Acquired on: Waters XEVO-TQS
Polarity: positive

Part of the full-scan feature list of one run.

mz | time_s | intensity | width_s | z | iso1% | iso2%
515.146 | 76 | 1.2e8 | 13 | - | - | -
458.815 | 76 | 1.2e8 | 13 | - | - | -
515.018 | 76 | 1.2e8 | 13 | - | - | -
459.455 | 76 | 1.2e8 | 13 | - | - | -
459.327 | 76 | 1.2e8 | 25 | - | - | -
459.199 | 76 | 1.2e8 | 13 | - | - | -
459.263 | 76 | 1.2e8 | 13 | - | - | -
513.865 | 76 | 1.2e8 | 16 | - | - | -
459.135 | 76 | 1.2e8 | 13 | - | - | -
486.724 | 76 | 1.1e8 | 19 | - | - | -
459.071 | 76 | 1.1e8 | 28 | - | - | -
485.892 | 76 | 1.1e8 | 16 | - | - | -
458.879 | 76 | 1.1e8 | 13 | - | - | -
515.658 | 76 | 1.1e8 | 13 | - | - | -
459.519 | 76 | 1.0e8 | 32 | - | - | -
458.943 | 76 | 1.0e8 | 32 | - | - | -
459.583 | 76 | 1.0e8 | 22 | - | - | -
459.007 | 76 | 9.9e7 | 28 | - | - | -
486.789 | 76 | 8.8e7 | 19 | - | - | -
459.647 | 76 | 8.6e7 | 16 | - | - | -
515.722 | 76 | 8.5e7 | 13 | - | - | -
487.365 | 76 | 8.1e7 | 13 | - | - | -
487.301 | 76 | 7.9e7 | 19 | - | - | -
487.173 | 76 | 7.7e7 | 16 | - | - | -
487.109 | 76 | 7.6e7 | 16 | - | - | -
486.853 | 76 | 7.6e7 | 38 | - | - | -
487.429 | 76 | 7.4e7 | 19 | - | - | -
487.557 | 76 | 7.3e7 | 19 | - | - | -
457.791 | 76 | 7.3e7 | 41 | - | - | -
487.237 | 76 | 7.3e7 | 28 | - | - | -
486.981 | 76 | 7.1e7 | 19 | - | - | -
459.711 | 76 | 7.0e7 | 13 | - | - | -
485.828 | 76 | 7.0e7 | 13 | - | - | -
487.493 | 76 | 6.9e7 | 51 | - | - | -
487.045 | 76 | 6.7e7 | 22 | - | - | -
515.786 | 76 | 6.7e7 | 13 | - | - | -
486.917 | 76 | 6.4e7 | 19 | - | - | -
487.621 | 76 | 6.1e7 | 38 | - | - | -
487.685 | 76 | 5.5e7 | 16 | - | - | -
513.801 | 76 | 4.9e7 | 19 | - | - | -
515.850 | 76 | 4.5e7 | 13 | - | - | -
487.749 | 76 | 4.2e7 | 13 | - | - | -
487.813 | 76 | 2.9e7 | 16 | - | - | -
516.426 | 76 | 2.8e7 | 13 | - | - | -
516.618 | 76 | 2.4e7 | 19 | - | - | -
485.764 | 76 | 2.1e7 | 60 | - | - | -
528.460 | 76 | 2.1e7 | 38 | - | - | -
528.268 | 76 | 2.0e7 | 16 | - | - | -
528.524 | 76 | 2.0e7 | 13 | - | - | -
528.140 | 76 | 1.8e7 | 76 | - | - | -
488.389 | 76 | 1.6e7 | 32 | - | - | -
711.334 | 76 | 7.8e6 | 35 | - | - | -
458.303 | 79 | 1.3e8 | 209 | - | - | -
458.367 | 79 | 1.3e8 | 228 | - | - | -
458.431 | 79 | 1.3e8 | 206 | - | - | -
458.495 | 79 | 1.3e8 | 177 | - | - | -
458.559 | 79 | 1.3e8 | 168 | - | - | -
458.623 | 79 | 1.3e8 | 155 | - | - | -
458.687 | 79 | 1.3e8 | 117 | - | - | -
486.468 | 79 | 1.3e8 | 120 | - | - | -
514.057 | 79 | 1.3e8 | 158 | - | - | -
513.993 | 79 | 1.3e8 | 158 | - | - | -
457.919 | 79 | 1.3e8 | 120 | - | - | -
457.983 | 79 | 1.3e8 | 155 | - | - | -
514.121 | 79 | 1.3e8 | 155 | - | - | -
458.111 | 79 | 1.3e8 | 180 | - | - | -
458.047 | 79 | 1.3e8 | 158 | - | - | -
514.185 | 79 | 1.3e8 | 168 | - | - | -
514.250 | 79 | 1.3e8 | 168 | - | - | -
514.313 | 79 | 1.3e8 | 168 | - | - | -
514.377 | 79 | 1.3e8 | 168 | - | - | -
514.442 | 79 | 1.3e8 | 177 | - | - | -
514.506 | 79 | 1.3e8 | 168 | - | - | -
458.175 | 79 | 1.3e8 | 177 | - | - | -
514.634 | 79 | 1.3e8 | 158 | - | - | -
514.698 | 79 | 1.3e8 | 127 | - | - | -
458.239 | 79 | 1.3e8 | 177 | - | - | -
514.569 | 79 | 1.3e8 | 165 | - | - | -
402.291 | 79 | 3.0e7 | 158 | - | - | -
402.099 | 79 | 3.0e7 | 44 | - | - | -
402.483 | 79 | 2.7e7 | 63 | - | - | -
402.419 | 79 | 2.5e7 | 165 | - | - | -
402.548 | 79 | 2.4e7 | 41 | - | - | -
474.114 | 79 | 1.7e7 | 85 | - | - | -
402.611 | 79 | 1.7e7 | 63 | - | - | -
474.306 | 79 | 1.6e7 | 82 | - | - | -
474.370 | 79 | 1.5e7 | 171 | - | - | -
474.178 | 79 | 1.4e7 | 117 | - | - | -
474.242 | 79 | 1.4e7 | 171 | - | - | -
474.498 | 79 | 1.3e7 | 108 | - | - | -
473.986 | 79 | 1.1e7 | 54 | - | - | -
473.922 | 79 | 8.9e6 | 28 | - | - | -
430.265 | 79 | 7.4e6 | 38 | - | - | -
360.874 | 82 | 1.3e8 | 383 | - | - | -
360.938 | 82 | 1.3e8 | 395 | - | - | -
361.002 | 82 | 1.3e8 | 395 | - | - | -
361.450 | 82 | 1.3e8 | 404 | - | - | -
303.772 | 82 | 1.3e8 | 164 | - | - | -
304.668 | 82 | 9.7e7 | 120 | - | - | -
305.244 | 82 | 7.9e7 | 117 | - | - | -
305.180 | 82 | 7.8e7 | 149 | - | - | -
305.308 | 82 | 7.2e7 | 149 | - | - | -
305.116 | 82 | 6.9e7 | 161 | - | - | -
305.372 | 82 | 6.9e7 | 164 | - | - | -
305.436 | 82 | 6.8e7 | 152 | - | - | -
305.052 | 82 | 6.7e7 | 158 | - | - | -
303.708 | 82 | 6.4e7 | 146 | - | - | -
304.732 | 82 | 6.3e7 | 142 | - | - | -
304.988 | 82 | 6.3e7 | 155 | - | - | -
305.500 | 82 | 6.2e7 | 98 | - | - | -
304.924 | 82 | 6.1e7 | 161 | - | - | -
304.796 | 82 | 5.5e7 | 164 | - | - | -
303.836 | 85 | 1.3e8 | 209 | - | - | -
303.900 | 85 | 1.3e8 | 212 | - | - | -
303.964 | 85 | 1.3e8 | 294 | - | - | -
304.028 | 85 | 1.3e8 | 297 | - | - | -
304.092 | 85 | 1.3e8 | 294 | - | - | -
304.156 | 85 | 1.3e8 | 297 | - | - | -
304.220 | 85 | 1.3e8 | 307 | - | - | -
304.284 | 85 | 1.3e8 | 361 | - | - | -
304.348 | 85 | 1.3e8 | 297 | - | - | -
304.476 | 85 | 1.3e8 | 263 | - | - | -
304.412 | 85 | 1.3e8 | 297 | - | - | -
304.604 | 85 | 1.3e8 | 164 | - | - | -
304.540 | 85 | 1.3e8 | 209 | - | - | -
496.454 | 85 | 8.6e6 | 28 | - | - | -
518.218 | 85 | 8.5e6 | 44 | - | - | -
606.232 | 85 | 7.6e6 | 28 | - | - | -
331.619 | 89 | 2.3e7 | 142 | - | - | -
584.021 | 89 | 8.7e6 | 35 | - | - | -
628.507 | 92 | 8.8e6 | 38 | - | - | -
798.063 | 92 | 8.8e6 | 57 | - | - | -
584.661 | 95 | 1.1e7 | 32 | - | - | -
562.129 | 95 | 7.7e6 | 44 | - | - | -
584.405 | 101 | 1.2e7 | 376 | - | - | -
577.684 | 101 | 8.5e6 | 19 | - | - | -
562.513 | 104 | 9.9e6 | 44 | - | - | -
540.622 | 104 | 9.6e6 | 44 | - | - | -
584.789 | 104 | 9.2e6 | 89 | - | - | -
752.362 | 104 | 7.5e6 | 41 | - | - | -
268.178 | 108 | 9.1e6 | 35 | - | - | -
539.982 | 108 | 8.2e6 | 32 | - | - | -
584.981 | 108 | 7.9e6 | 38 | - | - | -
268.306 | 108 | 7.5e6 | 19 | - | - | -
540.750 | 108 | 7.3e6 | 32 | - | - | -
361.514 | 111 | 1.3e8 | 373 | - | - | -
584.085 | 111 | 1.0e7 | 95 | - | - | -
606.296 | 114 | 9.8e6 | 127 | - | - | -
496.262 | 114 | 8.8e6 | 70 | - | - | -
584.725 | 114 | 8.7e6 | 51 | - | - | -
539.918 | 114 | 7.7e6 | 63 | - | - | -
361.002 | 117 | 1.3e8 | 395 | - | - | -
496.390 | 117 | 9.1e6 | 82 | - | - | -
540.558 | 120 | 1.0e7 | 326 | - | - | -
124.067 | 120 | 7.7e6 | 16 | - | - | -
628.379 | 127 | 8.5e6 | 57 | - | - | -
518.538 | 127 | 7.6e6 | 32 | - | - | -
628.699 | 127 | 7.3e6 | 54 | - | - | -
584.853 | 130 | 8.1e6 | 22 | - | - | -
628.315 | 133 | 9.2e6 | 120 | - | - | -
496.454 | 133 | 8.2e6 | 41 | - | - | -
430.329 | 133 | 8.1e6 | 51 | - | - | -
402.676 | 133 | 7.5e6 | 51 | - | - | -
562.065 | 133 | 7.2e6 | 32 | - | - | -
239.754 | 133 | 7.2e6 | 44 | - | - | -
562.513 | 136 | 9.7e6 | 41 | - | - | -
606.168 | 136 | 8.1e6 | 89 | - | - | -
622.682 | 139 | 7.6e6 | 28 | - | - | -
584.661 | 142 | 1.1e7 | 164 | - | - | -
562.578 | 142 | 7.9e6 | 51 | - | - | -
797.871 | 142 | 7.2e6 | 44 | - | - | -
496.198 | 146 | 8.9e6 | 57 | - | - | -
488.325 | 146 | 8.1e6 | 41 | - | - | -
430.393 | 146 | 7.4e6 | 47 | - | - | -
606.424 | 152 | 9.1e6 | 82 | - | - | -
474.050 | 152 | 8.1e6 | 47 | - | - | -
628.635 | 152 | 7.6e6 | 70 | - | - | -
118.177 | 155 | 9.5e6 | 44 | - | - | -
753.898 | 155 | 8.5e6 | 101 | - | - | -
583.957 | 155 | 8.0e6 | 79 | - | - | -
118.113 | 155 | 7.9e6 | 54 | - | - | -
540.174 | 158 | 1.1e7 | 108 | - | - | -
118.241 | 158 | 8.3e6 | 35 | - | - | -
408.309 | 158 | 8.1e6 | 19 | - | - | -
628.507 | 158 | 7.5e6 | 60 | - | - | -
797.935 | 158 | 7.5e6 | 108 | - | - | -
117.921 | 161 | 9.4e6 | 35 | - | - | -
118.049 | 161 | 8.7e6 | 41 | - | - | -
753.834 | 161 | 8.2e6 | 44 | - | - | -
361.450 | 168 | 1.3e8 | 404 | - | - | -
344.934 | 171 | 1.1e7 | 13 | - | - | -
346.150 | 171 | 7.9e6 | 25 | - | - | -
345.062 | 174 | 9.6e6 | 13 | - | - | -
344.806 | 174 | 9.5e6 | 13 | - | - | -
344.742 | 174 | 9.0e6 | 13 | - | - | -
496.326 | 174 | 8.7e6 | 120 | - | - | -
344.678 | 177 | 8.8e6 | 13 | - | - | -
583.893 | 180 | 8.1e6 | 54 | - | - | -
124.067 | 183 | 1.5e7 | 51 | - | - | -
459.967 | 187 | 9.1e6 | 22 | - | - | -
346.022 | 187 | 7.9e6 | 32 | - | - | -
140.073 | 190 | 2.1e7 | 104 | - | - | -
124.131 | 190 | 1.7e7 | 47 | - | - | -
123.939 | 190 | 1.6e7 | 44 | - | - | -
123.875 | 190 | 1.3e7 | 70 | - | - | -
715.046 | 190 | 8.3e6 | 28 | - | - | -
460.031 | 190 | 8.0e6 | 32 | - | - | -
528.076 | 190 | 7.9e6 | 19 | - | - | -
430.073 | 190 | 7.6e6 | 35 | - | - | -
124.003 | 193 | 1.7e7 | 41 | - | - | -
124.259 | 193 | 1.5e7 | 38 | - | - | -
164.658 | 193 | 1.1e7 | 47 | - | - | -
460.287 | 193 | 7.8e6 | 32 | - | - | -
149.740 | 196 | 2.0e7 | 57 | - | - | -
165.106 | 196 | 1.8e7 | 41 | - | - | -
165.042 | 196 | 1.6e7 | 41 | - | - | -
164.914 | 196 | 1.5e7 | 44 | - | - | -
164.850 | 196 | 1.4e7 | 60 | - | - | -
165.170 | 196 | 1.4e7 | 47 | - | - | -
164.978 | 196 | 1.4e7 | 57 | - | - | -
165.234 | 196 | 1.3e7 | 41 | - | - | -
164.722 | 196 | 1.2e7 | 57 | - | - | -
123.811 | 196 | 1.2e7 | 60 | - | - | -
164.786 | 196 | 1.2e7 | 54 | - | - | -
124.323 | 196 | 1.2e7 | 35 | - | - | -
730.856 | 196 | 1.0e7 | 25 | - | - | -
518.090 | 196 | 9.6e6 | 73 | - | - | -
731.240 | 196 | 8.0e6 | 28 | - | - | -
334.884 | 196 | 7.8e6 | 35 | - | - | -
180.919 | 196 | 7.6e6 | 28 | - | - | -
149.932 | 199 | 2.6e7 | 54 | - | - | -
140.137 | 199 | 2.2e7 | 60 | - | - | -
140.009 | 199 | 2.1e7 | 51 | - | - | -
149.804 | 199 | 2.1e7 | 54 | - | - | -
139.817 | 199 | 2.1e7 | 108 | - | - | -
124.195 | 199 | 1.8e7 | 44 | - | - | -
123.747 | 199 | 1.3e7 | 47 | - | - | -
730.984 | 199 | 1.2e7 | 32 | - | - | -
123.683 | 199 | 1.0e7 | 28 | - | - | -
731.048 | 199 | 1.0e7 | 32 | - | - | -
730.728 | 199 | 9.6e6 | 25 | - | - | -
730.920 | 199 | 9.4e6 | 32 | - | - | -
715.110 | 199 | 8.9e6 | 16 | - | - | -
731.304 | 199 | 8.6e6 | 13 | - | - | -
714.982 | 199 | 8.4e6 | 35 | - | - | -
731.176 | 199 | 8.2e6 | 25 | - | - | -
123.619 | 199 | 8.2e6 | 22 | - | - | -
714.854 | 199 | 7.8e6 | 16 | - | - | -
139.049 | 202 | 9.9e7 | 13 | - | - | -
138.985 | 202 | 9.7e7 | 13 | - | - | -
139.113 | 202 | 9.6e7 | 13 | - | - | -
138.921 | 202 | 9.0e7 | 13 | - | - | -
139.177 | 202 | 8.7e7 | 13 | - | - | -
138.792 | 202 | 8.6e7 | 13 | - | - | -
138.857 | 202 | 8.3e7 | 13 | - | - | -
150.189 | 202 | 2.7e7 | 57 | - | - | -
150.125 | 202 | 2.4e7 | 57 | - | - | -
401.779 | 202 | 1.1e7 | 497 | - | - | -
149.612 | 202 | 9.8e6 | 38 | - | - | -
149.996 | 206 | 2.6e7 | 57 | - | - | -
150.381 | 206 | 2.1e7 | 57 | - | - | -
534.605 | 206 | 1.3e7 | 570 | - | - | -
150.445 | 206 | 1.2e7 | 54 | - | - | -
445.757 | 206 | 1.0e7 | 54 | - | - | -
798.447 | 206 | 1.0e7 | 554 | - | - | -
430.265 | 206 | 9.2e6 | 98 | - | - | -
584.021 | 206 | 9.0e6 | 127 | - | - | -
711.270 | 206 | 8.9e6 | 70 | - | - | -
563.986 | 206 | 8.7e6 | 25 | - | - | -
489.669 | 206 | 8.4e6 | 19 | - | - | -
539.918 | 206 | 8.2e6 | 25 | - | - | -
474.498 | 206 | 8.2e6 | 38 | - | - | -
150.317 | 209 | 2.4e7 | 57 | - | - | -
149.676 | 209 | 1.7e7 | 57 | - | - | -
540.366 | 209 | 1.2e7 | 155 | - | - | -
798.063 | 209 | 1.1e7 | 155 | - | - | -
683.938 | 209 | 1.1e7 | 19 | - | - | -
430.329 | 209 | 1.0e7 | 28 | - | - | -
622.682 | 209 | 1.0e7 | 22 | - | - | -
540.174 | 209 | 1.0e7 | 63 | - | - | -
496.390 | 209 | 9.9e6 | 111 | - | - | -
628.443 | 209 | 9.8e6 | 278 | - | - | -
583.957 | 209 | 9.4e6 | 66 | - | - | -
666.656 | 209 | 9.4e6 | 57 | - | - | -
798.319 | 209 | 9.3e6 | 127 | - | - | -
608.152 | 209 | 9.2e6 | 13 | - | - | -
606.552 | 209 | 9.2e6 | 22 | - | - | -
388.592 | 209 | 9.1e6 | 35 | - | - | -
798.511 | 209 | 9.0e6 | 424 | - | - | -
445.693 | 209 | 8.5e6 | 28 | - | - | -
496.518 | 209 | 8.3e6 | 22 | - | - | -
714.918 | 209 | 7.7e6 | 32 | - | - | -
430.457 | 209 | 7.7e6 | 25 | - | - | -
496.198 | 209 | 7.5e6 | 98 | - | - | -
460.415 | 209 | 7.5e6 | 47 | - | - | -
150.253 | 212 | 3.0e7 | 57 | - | - | -
150.060 | 212 | 2.6e7 | 57 | - | - | -
562.321 | 212 | 1.4e7 | 165 | - | - | -
584.533 | 212 | 1.2e7 | 244 | - | - | -
606.360 | 212 | 1.2e7 | 215 | - | - | -
562.513 | 212 | 1.2e7 | 38 | - | - | -
518.474 | 212 | 1.0e7 | 139 | - | - | -
628.315 | 212 | 1.0e7 | 111 | - | - | -
628.251 | 212 | 1.0e7 | 117 | - | - | -
562.129 | 212 | 9.7e6 | 73 | - | - | -
628.379 | 212 | 9.4e6 | 51 | - | - | -
584.085 | 212 | 9.4e6 | 25 | - | - | -
534.669 | 212 | 9.2e6 | 19 | - | - | -
628.507 | 212 | 8.9e6 | 38 | - | - | -
430.393 | 212 | 8.7e6 | 44 | - | - | -
606.488 | 212 | 8.6e6 | 44 | - | - | -
608.088 | 212 | 8.5e6 | 16 | - | - | -
621.658 | 212 | 8.4e6 | 32 | - | - | -
149.868 | 215 | 2.4e7 | 57 | - | - | -
584.213 | 215 | 1.2e7 | 193 | - | - | -
496.326 | 215 | 1.2e7 | 120 | - | - | -
606.168 | 215 | 1.1e7 | 82 | - | - | -
683.810 | 215 | 1.0e7 | 19 | - | - | -
518.218 | 215 | 1.0e7 | 123 | - | - | -
562.578 | 215 | 9.7e6 | 73 | - | - | -
606.232 | 215 | 9.2e6 | 47 | - | - | -
562.065 | 215 | 9.0e6 | 57 | - | - | -
518.538 | 215 | 8.9e6 | 25 | - | - | -
358.185 | 215 | 8.9e6 | 35 | - | - | -
474.562 | 215 | 8.8e6 | 19 | - | - | -
578.836 | 215 | 8.7e6 | 16 | - | - | -
684.258 | 215 | 8.7e6 | 19 | - | - | -
606.616 | 215 | 8.6e6 | 16 | - | - | -
665.696 | 215 | 8.5e6 | 25 | - | - | -
584.725 | 215 | 8.4e6 | 95 | - | - | -
711.334 | 215 | 7.9e6 | 95 | - | - | -
430.009 | 215 | 7.7e6 | 35 | - | - | -
540.238 | 218 | 1.1e7 | 376 | - | - | -
562.193 | 218 | 1.1e7 | 22 | - | - | -
584.149 | 218 | 1.1e7 | 301 | - | - | -
684.002 | 218 | 1.1e7 | 19 | - | - | -
684.195 | 218 | 1.0e7 | 19 | - | - | -
684.130 | 218 | 1.0e7 | 19 | - | - | -
684.066 | 218 | 9.8e6 | 19 | - | - | -
518.602 | 218 | 9.6e6 | 16 | - | - | -
683.682 | 218 | 8.8e6 | 13 | - | - | -
578.708 | 218 | 8.2e6 | 57 | - | - | -
562.001 | 218 | 8.0e6 | 22 | - | - | -
797.807 | 218 | 7.8e6 | 25 | - | - | -
584.277 | 221 | 1.4e7 | 177 | - | - | -
540.110 | 221 | 1.2e7 | 376 | - | - | -
606.424 | 221 | 1.0e7 | 44 | - | - | -
584.597 | 221 | 1.0e7 | 177 | - | - | -
797.999 | 221 | 1.0e7 | 449 | - | - | -
606.296 | 221 | 9.7e6 | 120 | - | - | -
584.789 | 221 | 9.3e6 | 13 | - | - | -
496.262 | 225 | 8.8e6 | 38 | - | - | -
516.682 | 228 | 8.3e6 | 28 | - | - | -
305.692 | 228 | 7.7e6 | 16 | - | - | -
518.026 | 234 | 8.2e6 | 22 | - | - | -
118.369 | 240 | 8.5e6 | 57 | - | - | -
140.009 | 247 | 1.4e7 | 70 | - | - | -
124.195 | 250 | 2.1e7 | 152 | - | - | -
124.131 | 250 | 2.0e7 | 190 | - | - | -
165.042 | 250 | 1.9e7 | 187 | - | - | -
124.259 | 250 | 1.8e7 | 155 | - | - | -
139.817 | 250 | 1.5e7 | 73 | - | - | -
139.689 | 250 | 1.3e7 | 89 | - | - | -
140.265 | 250 | 1.0e7 | 95 | - | - | -
123.875 | 253 | 1.7e7 | 199 | - | - | -
139.753 | 253 | 1.3e7 | 95 | - | - | -
124.323 | 253 | 1.3e7 | 225 | - | - | -
139.561 | 253 | 7.7e6 | 44 | - | - | -
142.186 | 253 | 7.7e6 | 63 | - | - | -
124.387 | 253 | 7.3e6 | 38 | - | - | -
165.106 | 256 | 1.8e7 | 184 | - | - | -
164.658 | 256 | 1.4e7 | 206 | - | - | -
555.152 | 256 | 8.3e6 | 38 | - | - | -
555.088 | 256 | 7.6e6 | 22 | - | - | -
165.234 | 259 | 1.6e7 | 199 | - | - | -
139.945 | 259 | 1.4e7 | 79 | - | - | -
140.137 | 259 | 1.4e7 | 76 | - | - | -
142.122 | 259 | 7.7e6 | 28 | - | - | -
598.999 | 259 | 7.4e6 | 25 | - | - | -
511.177 | 259 | 7.4e6 | 19 | - | - | -
754.538 | 259 | 7.3e6 | 47 | - | - | -
123.683 | 263 | 1.4e7 | 187 | - | - | -
140.201 | 263 | 1.3e7 | 79 | - | - | -
584.917 | 263 | 7.6e6 | 32 | - | - | -
124.067 | 266 | 2.3e7 | 158 | - | - | -
124.003 | 266 | 2.0e7 | 190 | - | - | -
123.747 | 266 | 1.5e7 | 193 | - | - | -
387.888 | 266 | 7.3e6 | 44 | - | - | -
164.722 | 269 | 1.5e7 | 180 | - | - | -
139.881 | 269 | 1.3e7 | 111 | - | - | -
474.242 | 269 | 8.5e6 | 209 | - | - | -
496.262 | 269 | 7.6e6 | 41 | - | - | -
474.306 | 269 | 7.4e6 | 82 | - | - | -
164.978 | 272 | 1.9e7 | 193 | - | - | -
164.914 | 272 | 1.9e7 | 155 | - | - | -
123.811 | 272 | 1.8e7 | 152 | - | - | -
164.786 | 272 | 1.7e7 | 165 | - | - | -
140.073 | 272 | 1.2e7 | 101 | - | - | -
165.362 | 272 | 1.1e7 | 161 | - | - | -
518.218 | 272 | 8.7e6 | 66 | - | - | -
